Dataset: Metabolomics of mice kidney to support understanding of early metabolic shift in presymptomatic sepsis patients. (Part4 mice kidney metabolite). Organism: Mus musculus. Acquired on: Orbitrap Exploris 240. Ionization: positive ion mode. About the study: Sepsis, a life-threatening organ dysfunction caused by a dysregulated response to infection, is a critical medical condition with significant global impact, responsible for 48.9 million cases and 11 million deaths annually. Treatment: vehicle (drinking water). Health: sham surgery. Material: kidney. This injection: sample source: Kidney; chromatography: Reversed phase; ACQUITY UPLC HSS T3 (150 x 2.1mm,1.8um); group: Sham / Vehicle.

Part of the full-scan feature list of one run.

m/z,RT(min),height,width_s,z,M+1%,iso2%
338.342,8.04,9.4e6,20,1,24,3
101.096,8.04,4.6e6,7,-,-,-
87.080,8.05,2.9e7,21,-,-,-
415.212,8.08,1.7e7,3,1,26,4
432.238,8.08,9.9e6,3,1,28,5
616.177,8.09,5.0e6,3,1,38,9
287.269,8.13,8.8e6,3,1,18,-
231.159,8.13,3.1e6,3,-,-,-
101.096,8.15,6.0e6,7,-,-,-
288.290,8.15,3.7e6,3,1,16,-
191.143,8.16,7.3e6,3,1,14,-
101.096,8.19,6.2e6,5,-,-,-
279.102,8.21,1.3e7,3,1,19,2
251.070,8.21,3.0e6,3,1,18,-
325.144,8.26,5.1e6,3,1,23,-
223.064,8.28,6.6e6,3,-,-,-
297.083,8.28,3.0e6,3,-,-,-
535.335,8.34,4.0e6,3,2,55,-
557.348,8.34,3.7e6,4,2,59,-
579.362,8.34,3.1e6,4,2,67,-
101.096,8.35,5.9e6,15,-,-,-
513.322,8.35,3.7e6,3,2,56,-
491.309,8.35,3.5e6,3,2,55,-
469.296,8.37,3.0e6,3,2,53,-
345.275,8.41,2.9e6,3,1,19,-
198.185,8.45,4.4e6,3,1,12,-
324.275,8.47,2.9e6,3,1,19,-
343.296,8.50,3.5e6,4,1,20,-
299.162,8.52,3.9e6,3,1,21,-
161.096,8.52,3.2e6,3,1,13,-
302.305,8.63,4.0e6,4,1,19,-
245.175,8.66,6.0e6,3,1,15,-
115.039,8.66,4.5e6,3,1,5,-
171.102,8.66,3.0e6,3,1,10,-
101.096,8.67,5.0e6,4,-,-,-
101.096,8.74,4.8e6,4,-,-,-
249.185,8.76,3.2e6,3,1,18,-
101.096,8.78,5.5e6,4,-,-,-
430.346,8.80,3.7e8,4,1,27,4
842.659,8.80,1.9e8,3,1,53,17
825.633,8.80,4.9e7,3,1,50,15
377.299,8.80,4.0e7,4,1,26,4
87.080,8.80,2.9e7,9,-,-,-
847.615,8.80,2.8e7,3,1,55,17
359.288,8.80,1.2e7,3,1,26,-
435.302,8.80,1.2e7,5,1,26,4
395.309,8.80,8.8e6,4,1,30,4
93.630,8.80,8.3e6,3,-,-,-
358.282,8.80,7.7e6,4,-,-,-
93.741,8.80,4.4e6,2,-,-,-
841.653,8.80,3.3e6,3,-,-,-
429.340,8.80,3.2e6,4,-,-,-
73.065,8.82,7.6e6,66,-,-,-
202.078,8.82,3.7e6,4,1,10,-
331.248,8.84,1.2e7,3,1,21,3
371.240,8.85,1.7e7,3,1,19,3
313.144,8.85,7.6e6,3,1,23,3
101.096,8.85,5.3e6,6,-,-,-
91.054,8.85,3.8e6,3,1,8,-
205.086,8.86,5.2e6,4,1,12,-
149.023,8.87,7.5e6,4,1,10,-
279.159,8.88,6.9e6,3,1,17,-
244.227,8.88,5.6e6,3,1,15,-
259.190,8.93,4.8e6,4,1,14,-
297.082,8.93,3.0e6,3,-,-,-
200.201,8.94,1.1e7,3,1,12,-
389.112,8.94,3.4e6,3,1,32,19
149.023,8.97,1.6e7,4,1,9,-
279.159,8.97,1.2e7,4,1,17,2
205.086,8.97,1.2e7,4,1,13,-
163.039,8.97,3.8e6,4,1,11,-
301.141,8.97,3.4e6,4,1,18,-
87.080,8.99,2.7e7,4,-,-,-
297.204,9.05,3.2e6,4,1,13,-
257.211,9.06,4.0e6,5,1,15,-
366.285,9.07,9.2e6,5,1,21,3
371.241,9.08,7.3e7,5,1,20,3
331.248,9.08,3.9e7,4,1,20,3
349.259,9.08,1.3e7,5,1,20,3
387.215,9.08,4.2e6,5,1,21,7
87.080,9.16,2.9e7,4,-,-,-
746.616,9.22,3.3e6,13,1,36,-
87.080,9.23,2.9e7,6,-,-,-
746.721,9.23,3.6e6,8,1,45,19
746.563,9.23,3.4e6,16,1,37,-
709.235,9.23,3.0e6,12,1,24,-
787.927,9.24,3.9e6,12,-,-,-
788.038,9.24,3.5e6,12,1,27,-
746.458,9.24,3.2e6,10,1,11,-
834.393,9.24,2.9e6,9,1,39,-
399.235,9.25,4.1e6,5,1,20,-
746.510,9.25,3.7e6,11,-,-,-
746.669,9.25,3.3e6,10,-,-,-
834.275,9.25,3.2e6,10,1,21,-
297.204,9.27,5.2e7,4,1,17,2
257.211,9.27,2.6e7,4,1,16,2
275.222,9.27,1.9e7,4,1,17,-
787.983,9.27,5.0e6,11,1,11,-
571.418,9.27,3.1e6,3,1,27,-
787.872,9.28,3.7e6,10,-,-,-
